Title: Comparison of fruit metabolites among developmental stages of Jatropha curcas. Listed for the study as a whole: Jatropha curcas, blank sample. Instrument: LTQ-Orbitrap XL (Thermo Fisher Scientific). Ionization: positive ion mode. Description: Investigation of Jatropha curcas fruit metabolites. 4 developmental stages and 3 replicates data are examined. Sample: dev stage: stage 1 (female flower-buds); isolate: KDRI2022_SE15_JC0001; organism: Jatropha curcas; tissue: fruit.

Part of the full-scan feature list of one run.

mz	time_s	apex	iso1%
468.733	337	1.2e5	-
384.771	337	1.2e5	-
158.922	337	1.1e5	-
126.921	337	1.1e5	-
552.694	337	1.1e5	-
258.857	337	1.0e5	-
231.989	337	9.3e4	-
636.655	337	9.1e4	-
300.810	337	8.8e4	-
366.799	337	8.2e4	-
122.922	338	2.6e5	-
194.033	338	1.2e5	-
386.741	338	9.3e4	-
246.181	340	8.0e5	7
338.186	340	6.4e5	-
349.008	340	4.1e5	-
280.819	340	3.4e5	-
253.029	340	1.9e5	-
175.115	340	1.6e5	-
175.144	340	1.6e5	-
175.123	340	1.6e5	-
124.096	340	9.9e4	-
181.962	342	7.3e5	-
311.052	342	3.3e5	-
286.784	342	2.9e5	-
176.116	342	2.0e5	-
446.762	342	1.4e5	-
312.827	342	1.2e5	-
446.985	342	1.2e5	-
170.093	343	6.3e5	-
134.044	343	5.8e5	-
156.077	343	3.9e5	-
198.124	343	3.8e5	-
114.893	343	3.8e5	-
272.873	343	2.5e5	-
268.103	343	1.5e5	-
201.993	343	9.0e4	-
304.150	345	7.0e5	14
399.090	345	2.9e5	-
208.973	345	2.8e5	-
286.957	345	1.7e5	-
166.914	345	1.7e5	-
306.949	345	1.5e5	-
448.166	345	1.5e5	-
306.058	345	1.1e5	-
144.006	345	1.0e5	-
557.111	345	1.0e5	-
164.055	345	9.9e4	-
103.087	345	9.9e4	-
298.097	345	9.2e4	-
381.079	346	4.8e5	-
103.112	346	4.3e5	-
209.957	346	3.7e5	-
608.203	346	3.4e5	19
395.059	346	3.1e5	12
265.112	346	2.8e5	12
345.889	346	2.6e5	-
188.067	346	2.4e5	-
298.993	346	2.2e5	-
188.032	346	1.9e5	-
579.072	346	1.6e5	-
163.071	346	1.3e5	-
341.029	346	1.1e5	-
254.019	346	1.0e5	-
174.886	346	9.3e4	-
286.113	346	8.5e4	-
598.138	346	7.9e4	-
172.001	348	5.0e5	-
397.074	348	4.5e5	12
181.071	348	3.6e5	-
307.933	348	3.2e5	-
216.063	348	2.3e5	-
171.149	348	2.0e5	-
277.139	348	2.0e5	-
241.128	348	1.8e5	-
394.074	348	1.6e5	-
560.182	348	1.5e5	-
677.049	348	1.5e5	-
134.047	348	1.4e5	-
247.058	348	1.3e5	-
259.129	348	1.1e5	-
635.214	348	1.1e5	-
703.169	348	1.0e5	-
361.134	348	1.0e5	-
156.042	348	8.8e4	-
285.014	348	8.7e4	-
314.108	348	8.7e4	-
140.011	350	2.2e5	-
492.156	350	1.9e5	-
490.140	350	1.9e5	-
418.942	350	1.4e5	-
159.042	350	1.2e5	-
359.118	350	1.1e5	-
601.137	350	9.2e4	-
222.988	350	9.1e4	-
280.114	350	8.5e4	-
147.079	351	7.9e5	16
252.144	351	4.2e5	11
167.022	351	2.6e5	-
320.965	351	2.4e5	-
258.145	351	1.0e5	-
168.006	351	8.7e4	-
407.106	351	8.7e4	-
189.135	351	8.2e4	-
706.251	351	8.1e4	-
104.071	353	7.5e5	-
148.073	353	6.8e5	5
331.101	353	3.6e5	-
505.187	353	3.0e5	20
537.191	353	2.9e5	-
113.000	353	2.3e5	-
101.071	353	2.3e5	-
527.055	353	2.1e5	-
429.078	353	2.1e5	-
236.160	353	1.7e5	-
291.130	353	1.6e5	-
172.072	353	1.2e5	-
635.168	353	9.9e4	-
811.283	353	9.8e4	-
813.299	353	9.4e4	-
393.127	353	8.3e4	-
147.073	354	6.9e5	5
134.081	354	6.0e5	-
147.080	354	6.0e5	-
147.082	354	4.4e5	-
503.172	354	3.6e5	17
147.068	354	2.1e5	-
147.083	354	1.8e5	-
330.143	354	1.2e5	-
592.208	354	1.2e5	-
665.224	354	1.1e5	-
687.186	354	1.0e5	-
147.087	354	9.8e4	-
398.177	354	8.9e4	-
622.219	356	3.8e5	30
489.192	356	2.7e5	-
309.058	356	1.9e5	-
290.064	356	1.7e5	-
754.261	356	7.9e4	-
250.140	358	4.9e5	-
206.102	358	3.5e5	-
170.058	358	2.4e5	-
355.171	358	1.0e5	-
222.029	358	9.1e4	-
297.202	359	4.2e5	-
207.134	359	3.7e5	-
243.183	359	3.1e5	-
460.166	359	2.8e5	-
116.070	359	2.7e5	-
608.239	359	2.5e5	23
105.104	359	2.3e5	-
462.182	359	2.2e5	19
186.016	359	1.5e5	-
142.027	359	1.3e5	-
1043.271	359	9.8e4	51
374.166	359	9.5e4	-
344.155	359	8.0e4	-
105.068	359	7.9e4	-
284.134	361	2.6e5	-
636.234	361	2.3e5	25
504.156	361	1.1e5	-
104.109	362	4.8e5	-
104.072	362	3.4e5	-
104.073	362	2.7e5	-
221.113	362	2.5e5	-
104.103	362	1.9e5	-
476.197	362	1.8e5	-
652.229	362	1.7e5	28
328.124	362	1.6e5	-
506.172	362	8.9e4	-
314.144	362	8.9e4	-
300.129	362	8.5e4	-
365.048	362	8.1e4	-
520.224	364	8.4e5	19
235.021	364	4.8e5	-
133.050	364	3.3e5	-
550.234	364	2.4e5	-
563.229	364	1.6e5	-
148.063	364	1.5e5	-
361.134	364	1.2e5	-
359.118	364	1.2e5	-
275.135	364	1.1e5	-
374.129	364	9.6e4	-
341.108	364	9.0e4	-
344.119	364	8.4e4	-
343.123	365	8.0e5	12
102.055	365	6.6e5	-
520.187	365	5.9e5	20
279.048	365	5.4e5	-
104.109	365	3.3e5	-
193.071	365	3.1e5	-
179.055	365	3.1e5	-
536.218	365	2.1e5	-
113.000	365	2.1e5	-
253.092	365	1.9e5	-
957.271	365	1.7e5	35
339.092	365	1.5e5	-
148.058	365	1.5e5	-
441.100	365	1.4e5	-
309.118	365	1.4e5	-
197.066	365	1.1e5	-
275.053	365	1.0e5	-
261.037	367	6.4e5	-
223.081	367	4.2e5	8
550.198	367	2.8e5	-
515.137	367	2.8e5	-
439.142	367	2.6e5	-
871.270	367	2.4e5	-
476.161	367	2.3e5	19
244.094	367	2.2e5	-
833.314	367	1.8e5	-
165.076	367	1.8e5	-
850.340	367	1.8e5	-
485.150	367	1.6e5	-
118.061	367	1.6e5	-
262.103	367	1.4e5	-
115.039	367	1.1e5	-
592.256	367	1.1e5	-
238.092	367	1.0e5	-
205.071	367	9.8e4	-
506.208	367	9.8e4	-
467.140	367	9.8e4	-
936.341	367	9.8e4	-
579.213	367	8.4e4	-
146.081	368	8.4e5	-
177.062	368	6.1e5	-
221.066	368	5.2e5	10
223.118	368	5.0e5	10
219.170	368	4.2e5	-
797.233	368	1.7e5	32
355.123	368	1.6e5	-
883.233	368	9.5e4	54
157.050	368	9.1e4	-
596.240	368	8.6e4	-
266.123	370	4.9e5	-
271.081	370	4.4e5	-
522.203	370	4.1e5	19
185.044	370	3.5e5	-
702.266	370	3.3e5	29
259.081	370	2.9e5	-
239.076	370	2.4e5	-
487.166	370	2.2e5	-
281.123	370	2.0e5	-
307.102	370	1.9e5	-
253.071	370	1.9e5	-
160.060	370	1.9e5	-
113.023	370	1.5e5	-
345.139	370	1.4e5	-
776.303	370	1.4e5	-
617.169	370	1.1e5	-
383.095	370	1.0e5	-
249.072	370	1.0e5	-
385.170	370	9.5e4	-
167.034	370	9.4e4	-
862.304	370	8.2e4	-
194.102	370	7.9e4	-
117.029	371	5.2e5	-
342.139	371	4.9e5	-
277.032	371	4.4e5	9
203.053	371	4.3e5	8
256.103	371	4.0e5	-
723.196	371	3.4e5	21
175.108	371	3.4e5	-
249.037	371	3.1e5	-
282.087	371	3.1e5	20
310.113	371	2.5e5	-
179.128	371	2.5e5	20
325.121	371	2.5e5	-
505.176	371	2.3e5	-
135.040	371	2.3e5	-
372.119	371	2.0e5	-
290.076	371	2.0e5	31
162.112	371	1.9e5	-
649.219	371	1.7e5	-
667.229	371	1.6e5	-
176.078	371	1.3e5	-
864.321	371	9.9e4	-
187.037	371	9.5e4	-
685.240	371	8.1e4	-
385.092	373	5.7e5	10
228.108	373	2.2e5	-
380.107	373	1.1e5	-
248.124	373	1.1e5	-
492.192	373	1.0e5	-
276.119	373	1.0e5	-
210.097	373	8.2e4	-
159.076	374	4.2e5	-
135.065	374	3.6e5	-
315.128	374	3.5e5	9
264.108	374	1.5e5	-
513.122	374	9.3e4	-
565.155	374	8.8e4	-
323.145	374	7.9e4	-
353.084	376	6.9e5	15
117.055	376	6.0e5	-
427.095	376	4.2e5	12
332.155	376	4.0e5	9
192.087	376	3.3e5	-
235.092	376	3.1e5	-
205.083	376	2.3e5	-
679.215	376	2.2e5	28
158.081	376	2.0e5	-
448.202	376	1.9e5	-
162.076	376	1.8e5	-
214.051	376	1.8e5	-
143.082	376	1.3e5	-
105.055	376	1.3e5	-
557.134	376	1.1e5	-
265.139	376	1.0e5	-
192.055	376	8.1e4	-
491.183	378	6.9e5	-
310.136	378	5.0e5	-
178.059	378	2.1e5	-
123.065	378	2.0e5	-
199.044	378	1.5e5	-
242.042	378	1.5e5	-
407.166	378	1.4e5	-
295.024	378	1.3e5	-
229.129	378	9.9e4	-
204.098	378	8.1e4	-
263.087	378	8.0e4	-
637.205	379	3.5e5	-
322.136	379	3.2e5	-
204.093	379	1.9e5	-
489.167	379	1.3e5	-
1191.318	379	1.3e5	-
398.152	379	1.1e5	-
148.043	379	1.0e5	-
681.231	381	3.7e5	28
332.145	381	3.3e5	-
461.150	381	2.6e5	19
499.106	381	2.6e5	-
1053.219	381	1.8e5	42
1032.289	381	1.7e5	-
280.103	381	1.7e5	-
351.069	381	1.6e5	-
323.074	381	1.2e5	-
1189.436	381	1.0e5	44
182.048	382	7.4e5	8
400.181	382	6.5e5	16
430.192	382	2.2e5	-
203.150	382	1.8e5	-
478.177	382	1.8e5	-
144.066	382	1.6e5	-
186.076	382	1.5e5	-
130.063	382	1.4e5	-
302.145	382	1.2e5	-
218.114	382	1.0e5	-
341.066	382	7.9e4	-
436.148	384	4.5e5	-
358.171	384	4.4e5	15
547.164	384	4.0e5	-
246.145	384	2.8e5	-
526.234	384	2.7e5	-
401.177	384	2.5e5	-
277.089	384	2.3e5	-
307.043	384	2.0e5	-
415.192	384	1.9e5	-
388.145	384	1.5e5	-
524.164	384	1.3e5	-
518.208	384	1.0e5	-
546.203	384	1.0e5	-
445.203	384	9.4e4	-
459.129	384	8.2e4	-
509.208	385	7.5e5	20
614.250	385	5.0e5	22
635.180	385	4.2e5	21
861.295	385	3.0e5	39
300.165	385	2.3e5	-
446.187	385	2.0e5	15
471.182	385	1.9e5	-
956.367	385	1.3e5	42
638.250	385	1.1e5	-
249.108	385	1.0e5	-
864.320	385	1.0e5	-
621.182	385	1.0e5	-
597.224	385	8.9e4	-
489.193	385	8.3e4	-
134.084	385	8.2e4	-
374.166	385	7.9e4	-
286.113	387	3.2e5	14
127.050	387	2.8e5	-
505.176	387	2.4e5	-
818.314	387	1.1e5	-
723.196	389	7.4e5	27
1044.383	389	6.9e5	37
490.177	389	5.1e5	-
276.119	389	4.9e5	13
326.116	389	4.5e5	-
289.092	389	4.0e5	16
402.161	389	4.0e5	14
1065.312	389	3.2e5	32
685.240	389	2.9e5	25
269.087	389	2.4e5	-
1386.500	389	1.8e5	62
523.187	389	1.6e5	-
259.081	389	1.6e5	-
516.192	389	1.5e5	-
307.102	389	1.4e5	-
707.222	389	1.4e5	-
